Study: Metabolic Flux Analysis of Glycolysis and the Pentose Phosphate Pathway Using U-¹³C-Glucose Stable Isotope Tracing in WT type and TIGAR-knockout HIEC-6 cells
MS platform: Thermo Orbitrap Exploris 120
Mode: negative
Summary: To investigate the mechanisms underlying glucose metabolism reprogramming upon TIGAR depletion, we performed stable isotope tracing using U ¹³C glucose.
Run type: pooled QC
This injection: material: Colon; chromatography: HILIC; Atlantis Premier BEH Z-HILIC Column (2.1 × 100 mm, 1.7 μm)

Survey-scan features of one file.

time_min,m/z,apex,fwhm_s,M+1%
8.01,118.927,3.3e5,4,-
8.03,136.892,1.2e6,4,-
8.03,135.895,4.0e5,7,-
8.07,118.927,3.2e5,3,-
8.12,118.927,3.1e5,3,-
8.15,136.892,1.3e6,8,-
8.15,135.895,4.4e5,4,-
8.15,96.020,2.6e5,31,-
8.19,118.927,3.2e5,4,-
8.23,136.892,1.2e6,7,-
8.24,118.927,3.1e5,4,-
8.25,116.929,1.0e7,14,-
8.32,134.895,3.8e6,49,-
8.40,93.021,9.8e5,33,-
8.41,135.042,2.6e5,14,-
8.43,135.895,4.1e5,4,-
8.44,136.892,1.3e6,3,-
8.45,116.929,1.0e7,3,0
8.50,135.895,4.4e5,6,-
8.51,116.929,9.9e6,4,0
8.58,116.929,9.8e6,3,-
8.60,93.021,9.9e5,8,-
8.61,135.895,4.7e5,8,-
8.65,134.895,4.1e6,14,-
8.68,73.029,2.6e5,5,-
8.68,135.895,4.7e5,2,-
8.71,116.929,9.8e6,4,-
8.71,101.061,2.8e5,3,-
8.72,135.042,2.6e5,5,-
8.73,93.021,1.0e6,7,-
8.75,136.892,1.5e6,18,-
8.76,134.895,4.5e6,7,-
8.76,135.895,5.1e5,5,-
8.79,118.927,3.0e5,32,-
8.79,73.029,2.6e5,5,-
8.80,135.042,2.6e5,18,-
8.81,136.892,1.5e6,6,-
8.81,93.021,1.0e6,33,-
8.84,73.029,2.6e5,3,-
8.86,135.895,5.3e5,7,-
